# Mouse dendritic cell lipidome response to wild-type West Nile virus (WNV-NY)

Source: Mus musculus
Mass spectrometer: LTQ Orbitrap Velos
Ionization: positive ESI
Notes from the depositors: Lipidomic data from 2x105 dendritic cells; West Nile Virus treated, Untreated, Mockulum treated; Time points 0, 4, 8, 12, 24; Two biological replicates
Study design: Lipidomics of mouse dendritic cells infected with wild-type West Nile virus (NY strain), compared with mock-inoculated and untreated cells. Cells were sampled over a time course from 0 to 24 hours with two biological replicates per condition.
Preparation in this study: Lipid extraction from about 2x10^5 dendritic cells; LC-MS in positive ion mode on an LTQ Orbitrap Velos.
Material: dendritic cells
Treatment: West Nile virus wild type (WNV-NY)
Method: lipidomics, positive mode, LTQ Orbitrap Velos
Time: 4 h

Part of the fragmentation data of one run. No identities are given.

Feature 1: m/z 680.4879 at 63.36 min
{"peak_list": [[99.1120, 72], [120.9129, 80], [127.8622, 73], [129.1707, 81], [134.0832, 80], [181.0281, 131], [184.0751, 203], [185.0791, 97], [186.0427, 69], [219.1765, 222], [249.2109, 68], [256.1139, 123], [263.1000, 81], [283.1494, 89], [294.1665, 118], [310.2435, 71], [369.1861, 999], [425.4547, 76], [433.1580, 230], [468.8203, 71], [624.2910, 718], [662.5258, 81]]}

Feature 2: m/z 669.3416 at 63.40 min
{"peak_list": [[277.3047, 78], [283.2839, 41], [295.2593, 582], [311.2560, 48], [339.9911, 238], [524.6240, 24], [613.4286, 30], [623.0719, 30], [624.2994, 100], [633.6523, 23], [650.0690, 21], [650.8354, 109], [652.1880, 999], [652.8446, 30]]}

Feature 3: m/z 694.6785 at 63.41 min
{"peak_list": [[95.0872, 46], [119.9714, 37], [138.1293, 93], [156.1400, 160], [179.1135, 30], [184.0752, 337], [185.0786, 66], [196.7812, 31], [196.7905, 32], [199.8625, 36], [206.0600, 138], [219.1754, 42], [268.1142, 76], [283.1489, 89], [297.2816, 216], [298.8435, 41], [318.9530, 40], [324.1756, 999], [326.1922, 92], [394.3718, 181], [412.2312, 49], [416.9641, 37], [424.2302, 199]]}

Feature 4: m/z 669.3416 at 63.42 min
{"peak_list": [[181.1682, 24], [277.3158, 125], [283.3249, 65], [295.2390, 942], [311.3288, 60], [339.9748, 324], [340.9705, 31], [424.3769, 25], [463.2644, 26], [494.4507, 20], [524.6436, 37], [613.4360, 84], [623.5223, 41], [624.4668, 92], [640.5972, 23], [650.6847, 182], [651.7274, 460], [652.3549, 999], [653.3507, 25]]}

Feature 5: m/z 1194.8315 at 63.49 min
{"peak_list": [[563.2450, 189], [619.3073, 250], [675.3705, 396], [728.4440, 89], [729.3022, 643], [731.4544, 565], [783.6586, 36], [785.2086, 999], [785.9471, 24], [787.3820, 130], [839.9589, 59], [840.7386, 213], [841.3717, 745], [842.1520, 27], [843.4817, 101], [896.7524, 141], [897.4686, 353], [899.5902, 124], [952.8743, 50], [953.5597, 103]]}

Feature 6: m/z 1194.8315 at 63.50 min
{"peak_list": [[563.2407, 201], [619.2997, 220], [675.3766, 392], [728.6420, 117], [729.2865, 613], [731.4360, 578], [784.0522, 62], [785.2448, 999], [786.3693, 34], [787.5011, 107], [840.0673, 56], [841.2623, 879], [842.1442, 63], [843.5454, 101], [895.5956, 25], [897.3318, 536], [899.6105, 103], [952.8789, 47], [953.5128, 101]]}

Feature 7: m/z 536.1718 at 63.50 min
{"peak_list": [[149.0466, 479], [167.0574, 211], [221.0869, 93], [223.0662, 106], [225.0456, 36], [239.0976, 80], [253.2671, 27], [254.2510, 102], [255.2542, 24], [271.2777, 61], [280.2668, 40], [281.0545, 456], [282.2823, 35], [299.0653, 999], [307.3150, 26], [308.2979, 97], [309.3019, 31], [325.3250, 57], [326.9691, 34], [341.0219, 63], [344.9803, 202], [355.0739, 29], [359.0325, 181], [415.0416, 489], [503.1139, 37]]}

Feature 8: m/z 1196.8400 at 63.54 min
{"peak_list": [[219.1764, 649], [220.1800, 268], [221.1834, 59], [415.1809, 77], [416.1854, 99], [471.2440, 56], [472.2458, 84], [527.3058, 58], [563.2336, 759], [564.2363, 999], [565.2399, 467], [619.2969, 360], [620.3003, 743], [621.3029, 450], [675.3595, 353], [676.3642, 757], [677.3657, 440], [712.2939, 62], [713.2922, 49], [729.3062, 52], [730.3019, 185], [731.3327, 143], [731.4211, 242], [732.4263, 761], [733.4293, 662], [768.3482, 52], [769.3636, 49], [787.4893, 64], [788.4897, 262], [789.4911, 343], [843.5477, 46], [844.5556, 235], [845.5570, 283], [881.4836, 55], [900.6168, 219], [901.6178, 409]]}

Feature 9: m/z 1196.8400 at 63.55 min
{"peak_list": [[563.2343, 160], [564.2178, 232], [565.3521, 72], [619.3400, 132], [620.3142, 228], [621.3561, 120], [675.4150, 226], [676.3953, 446], [677.4041, 253], [727.7413, 23], [729.2055, 415], [730.3122, 748], [731.3511, 721], [732.4357, 641], [733.4385, 466], [784.6630, 79], [785.4939, 496], [786.3955, 853], [787.3502, 846], [788.4880, 128], [789.5455, 82], [840.4841, 83], [841.4712, 442], [842.4276, 999], [843.3793, 853], [844.5856, 128], [845.5590, 122], [897.2643, 151], [898.3658, 507], [899.4510, 505], [900.6234, 130], [901.6240, 101], [953.3458, 39], [954.5243, 188], [955.5293, 154]]}

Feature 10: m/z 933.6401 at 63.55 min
{"peak_list": [[100.1037, 139], [101.1364, 147], [113.0386, 152], [151.8718, 169], [163.9379, 153], [176.8319, 150], [281.2504, 480], [282.2557, 210], [303.0619, 139], [350.3385, 145], [572.9095, 144], [607.0314, 148], [640.3749, 164], [754.7578, 150], [818.8959, 148], [821.4686, 340], [877.5161, 999]]}

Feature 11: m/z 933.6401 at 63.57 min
{"peak_list": [[281.3290, 42], [369.1360, 24], [472.3287, 32], [518.2767, 58], [547.6965, 29], [582.1704, 29], [663.2991, 30], [695.2162, 22], [719.7195, 21], [821.5377, 39], [877.5945, 999], [878.7316, 86], [915.7982, 33]]}

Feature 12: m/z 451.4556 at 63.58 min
{"peak_list": [[95.0857, 21], [97.0999, 36], [109.1417, 28], [123.0515, 32], [125.0999, 37], [137.1619, 23], [139.0952, 21], [153.1430, 22], [163.0998, 21], [265.2118, 25], [283.3029, 23], [297.3663, 21], [307.3096, 23], [325.3195, 24], [339.3139, 22], [359.3748, 54], [361.3745, 63], [377.3583, 170], [379.3376, 96], [393.4116, 25], [395.3242, 22], [397.4056, 999], [415.4353, 134], [419.3975, 20], [432.5138, 34], [433.4398, 419], [434.4125, 40]]}

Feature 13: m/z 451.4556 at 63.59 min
{"peak_list": [[95.0995, 22], [97.0981, 29], [109.0407, 35], [111.0887, 30], [123.0950, 32], [125.0907, 26], [137.0705, 22], [205.1148, 23], [255.1750, 25], [279.2846, 21], [283.2331, 23], [293.3167, 21], [325.2983, 23], [339.4112, 26], [353.4339, 21], [359.3176, 45], [361.4476, 53], [377.3923, 140], [379.3712, 97], [397.4002, 999], [401.3207, 20], [415.4035, 136], [432.3735, 47], [433.4363, 411], [434.3815, 30]]}

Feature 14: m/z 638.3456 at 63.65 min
{"peak_list": [[269.2496, 44], [283.2660, 56], [337.0265, 32], [393.0903, 83], [394.0924, 58], [470.1243, 20], [525.1851, 97], [526.1889, 252], [581.2482, 150], [582.2520, 999]]}

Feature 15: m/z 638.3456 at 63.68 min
{"peak_list": [[283.2625, 25], [353.3980, 25], [526.2401, 38], [565.5441, 27], [581.2834, 160], [582.2848, 999], [583.3535, 28], [619.6844, 25], [621.2747, 268]]}

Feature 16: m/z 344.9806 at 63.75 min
{"peak_list": [[109.1193, 104], [123.1469, 57], [135.1469, 83], [137.0516, 88], [151.1689, 74], [163.1353, 180], [167.1525, 77], [177.1889, 87], [193.1840, 100], [201.1241, 43], [205.1183, 84], [209.2207, 37], [214.0503, 48], [217.1352, 215], [219.0355, 47], [228.1613, 69], [232.2294, 33], [241.2209, 38], [254.9099, 32], [271.2251, 164], [272.2699, 46], [275.9897, 60], [280.9833, 54], [287.3358, 127], [288.3593, 73], [289.2919, 165], [297.0268, 36], [299.3561, 89], [302.1974, 75], [303.3743, 62], [308.8211, 42], [313.0875, 85], [317.1891, 47], [327.2449, 999], [328.1973, 105], [329.1575, 51]]}

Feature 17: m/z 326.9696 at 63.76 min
{"peak_list": [[111.1500, 31], [175.0582, 57], [177.1725, 24], [201.2212, 24], [227.2856, 38], [228.2564, 69], [250.9669, 360], [255.2894, 87], [309.2447, 120], [310.3108, 999], [311.2029, 27]]}

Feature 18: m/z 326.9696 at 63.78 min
{"peak_list": [[133.1067, 38], [175.0030, 22], [209.1776, 23], [215.2685, 37], [227.2148, 32], [228.1984, 82], [243.2921, 36], [250.9954, 276], [251.9164, 22], [255.2766, 89], [257.1891, 35], [309.2508, 96], [310.3361, 999]]}

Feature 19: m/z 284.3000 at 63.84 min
{"peak_list": [[129.1204, 28], [158.1011, 144], [165.1440, 23], [170.2114, 20], [172.1820, 33], [185.1536, 34], [213.2566, 21], [214.2184, 31], [227.0867, 26], [241.9767, 25], [247.2440, 63], [249.2317, 492], [249.8459, 20], [266.2436, 278], [267.2675, 999]]}

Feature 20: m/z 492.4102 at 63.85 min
{"peak_list": [[228.1963, 287], [247.2107, 26], [265.3007, 52], [282.2575, 546], [437.1165, 35], [447.3234, 999], [474.4662, 306], [475.5112, 38]]}

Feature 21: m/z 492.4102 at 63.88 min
{"peak_list": [[228.2041, 270], [265.2454, 47], [282.2863, 456], [436.2943, 27], [437.2744, 29], [447.3363, 999], [448.0923, 27], [473.5693, 21], [474.5162, 258], [475.4631, 21]]}

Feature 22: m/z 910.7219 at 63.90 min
{"peak_list": [[213.1046, 199], [283.2929, 585], [311.3124, 340], [377.2104, 319], [415.2850, 208], [423.4254, 223], [456.4593, 223], [479.5541, 604], [498.4492, 239], [502.3818, 331], [553.3768, 465], [558.9702, 234], [568.0847, 286], [611.6398, 290], [613.4536, 291], [629.6545, 269], [635.2131, 238], [650.4581, 317], [651.3663, 340], [655.7257, 307], [663.1504, 206], [692.4220, 239], [693.7430, 260], [697.4009, 386], [704.4366, 280], [707.5217, 554], [721.6495, 250], [725.4231, 216], [735.7910, 253], [763.9196, 434], [806.4310, 220], [854.4865, 649], [867.4073, 271], [875.8457, 355], [892.6552, 948], [893.6160, 999]]}

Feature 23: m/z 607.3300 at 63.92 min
{"peak_list": [[215.0948, 23], [223.0188, 42], [224.1169, 30], [241.0370, 64], [242.0498, 57], [243.1324, 25], [271.2112, 55], [272.2173, 82], [273.2029, 62], [279.1172, 182], [280.0970, 211], [281.0970, 62], [297.1425, 64], [298.1200, 78], [299.1481, 27], [323.3130, 39], [335.1800, 135], [336.1779, 226], [337.2049, 172], [343.1374, 31], [344.0858, 27], [353.1848, 24], [354.2057, 37], [400.2214, 26], [438.1518, 37], [493.2545, 48], [494.2531, 142], [495.2837, 181], [549.2743, 36], [550.3428, 189], [551.3414, 999], [551.9595, 40], [589.6237, 103]]}

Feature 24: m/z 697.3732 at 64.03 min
{"peak_list": [[283.2321, 240], [284.2823, 175], [305.3050, 202], [311.2979, 72], [312.1671, 35], [323.2853, 919], [324.2627, 21], [339.9855, 257], [340.9941, 43], [357.1410, 33], [412.2162, 22], [427.1810, 24], [445.2929, 33], [491.3843, 38], [547.0649, 23], [641.4632, 26], [654.6287, 28], [678.3998, 55], [679.0430, 91], [680.1204, 999], [680.8571, 37]]}

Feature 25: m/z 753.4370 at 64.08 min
{"peak_list": [[339.9713, 290], [361.3654, 563], [362.2866, 208], [363.2846, 113], [364.3529, 512], [365.2579, 434], [366.2740, 202], [367.4272, 41], [378.4567, 82], [379.4172, 999], [388.3403, 89], [389.3464, 236], [390.3567, 453], [391.3849, 501], [392.3207, 675], [393.3615, 544], [479.5250, 57], [508.5401, 37], [535.5454, 46], [611.6226, 115], [612.6005, 942], [616.6307, 38], [655.6810, 39], [672.3325, 95], [680.7002, 37], [681.6948, 68], [690.6128, 32], [694.7012, 144], [695.6025, 38], [709.2345, 31], [710.5256, 61], [717.6108, 62], [718.4006, 112], [734.8658, 114], [735.6902, 693], [736.5742, 480]]}

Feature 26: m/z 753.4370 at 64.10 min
{"peak_list": [[269.3139, 43], [339.9684, 246], [361.3396, 600], [362.3474, 155], [363.3989, 141], [364.2425, 460], [365.2292, 501], [366.2385, 232], [367.3424, 91], [379.3235, 999], [379.9679, 33], [387.3561, 48], [388.3647, 108], [389.3201, 238], [390.3559, 524], [391.3028, 509], [392.2962, 847], [393.2765, 454], [480.5615, 39], [487.2525, 32], [536.4877, 31], [610.5773, 52], [611.6394, 74], [612.5905, 815], [672.3036, 52], [688.3572, 43], [693.5969, 44], [694.6001, 232], [709.5819, 35], [710.6614, 47], [717.6176, 57], [718.4479, 118], [733.7837, 42], [734.9771, 177], [735.6768, 752], [736.5482, 637]]}

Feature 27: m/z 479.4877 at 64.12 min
{"peak_list": [[111.1487, 37], [125.1046, 28], [165.1889, 23], [167.1568, 21], [177.2030, 24], [179.1934, 27], [195.2108, 24], [207.2017, 26], [219.2088, 22], [223.2111, 27], [237.2821, 25], [251.2750, 23], [267.3282, 23], [371.4307, 61], [389.4191, 159], [405.4632, 189], [407.4335, 673], [423.3092, 26], [425.4828, 999], [461.5301, 342]]}

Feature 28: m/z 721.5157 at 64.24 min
{"peak_list": [[184.0704, 999], [185.0280, 211], [397.3687, 22], [580.7053, 34], [597.6593, 32], [703.8259, 61]]}

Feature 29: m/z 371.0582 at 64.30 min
{"peak_list": [[129.0927, 37], [147.0450, 46], [161.1407, 29], [195.0199, 208], [203.1846, 21], [241.2228, 32], [258.3061, 29], [259.1856, 104], [268.9899, 35], [272.3221, 22], [295.0458, 82], [299.2581, 46], [311.0090, 70], [313.2111, 21], [329.0080, 999], [352.3974, 22], [353.1409, 224], [355.0892, 348]]}

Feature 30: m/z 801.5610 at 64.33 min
{"peak_list": [[97.9782, 25], [101.8906, 27], [108.8583, 24], [181.9120, 31], [184.0755, 999], [185.0789, 69], [219.1767, 615], [221.8125, 27], [237.2356, 25], [260.8287, 30], [270.3186, 585], [338.3452, 142], [419.6913, 22], [481.6714, 26], [505.0511, 205], [557.3917, 34], [598.9163, 32], [685.8671, 32]]}

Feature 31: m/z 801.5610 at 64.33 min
{"peak_list": [[184.0273, 58], [203.1002, 55], [219.1605, 999], [504.2707, 26], [560.1978, 39], [660.6865, 27], [727.6935, 24], [728.4847, 74], [783.6573, 128], [784.5497, 238]]}

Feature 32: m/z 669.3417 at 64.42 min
{"peak_list": [[277.3102, 100], [295.2733, 832], [340.0971, 238], [650.5845, 77], [652.2394, 999], [652.9326, 29]]}

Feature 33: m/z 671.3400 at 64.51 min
{"peak_list": [[277.3327, 108], [278.3360, 66], [295.2872, 567], [297.3597, 214], [340.0691, 81], [341.0255, 73], [342.1721, 145], [377.1884, 32], [447.4711, 27], [497.5969, 32], [615.5412, 37], [635.8621, 21], [652.4722, 133], [653.6989, 385], [654.3386, 999], [655.0938, 48]]}

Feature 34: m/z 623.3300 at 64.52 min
{"peak_list": [[117.0113, 999], [147.0221, 140], [147.1185, 51], [159.0223, 90], [165.0330, 169], [210.9944, 38], [211.0541, 76], [215.0855, 149], [223.0544, 27], [229.0048, 65], [267.1176, 43], [272.2111, 20], [279.1170, 24], [280.1208, 21], [297.1291, 29], [305.0364, 45], [315.1386, 26], [323.1803, 133], [331.0893, 125], [353.1911, 269], [361.1004, 490], [371.2023, 114], [387.1528, 235], [417.1633, 838], [433.1585, 69], [434.1619, 110], [435.1645, 28], [510.1933, 28], [511.1968, 45], [623.3253, 381]]}

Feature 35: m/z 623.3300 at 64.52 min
{"peak_list": [[361.1314, 175], [387.2043, 25], [417.1688, 999], [417.8580, 33], [511.2471, 23], [551.5296, 32], [566.3367, 23], [567.3074, 69]]}

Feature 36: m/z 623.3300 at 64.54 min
{"peak_list": [[361.1306, 156], [387.1531, 22], [417.1922, 999], [551.5046, 33], [567.3068, 55]]}

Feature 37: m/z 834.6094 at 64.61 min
{"peak_list": [[184.0599, 999], [281.1843, 26], [355.1490, 24], [535.5330, 28], [563.5375, 31], [774.5497, 123], [775.5668, 88], [815.9265, 23], [816.8112, 34], [817.8323, 60]]}

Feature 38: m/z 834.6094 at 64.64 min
{"peak_list": [[184.0278, 999], [184.7862, 22], [355.1154, 21], [445.2115, 30], [563.4998, 39], [650.5238, 25], [651.6519, 24], [774.6108, 107], [775.5782, 90], [799.6360, 24], [816.8214, 48], [817.7792, 50]]}

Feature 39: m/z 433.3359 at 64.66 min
{"peak_list": [[85.0825, 420], [99.1141, 146], [109.0900, 21], [121.0939, 24], [127.0187, 514], [127.9691, 22], [137.0886, 48], [141.0532, 515], [148.9992, 209], [151.0693, 34], [177.1269, 31], [179.0826, 22], [205.2242, 24], [209.0252, 34], [245.0532, 34], [263.2531, 34], [275.0067, 828], [279.2621, 80], [280.1707, 23], [287.7098, 31], [289.1257, 821], [293.1426, 272], [305.3499, 22], [307.2107, 154], [318.9733, 58], [320.9378, 331], [321.9513, 28], [322.9635, 95], [335.3844, 62], [345.1391, 34], [361.4158, 90], [377.1063, 387], [378.2210, 23], [387.3514, 40], [415.3278, 999], [416.3587, 249]]}

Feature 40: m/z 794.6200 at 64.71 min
{"peak_list": [[184.0007, 672], [651.6129, 35], [652.6945, 104], [653.5566, 999], [654.3020, 28]]}
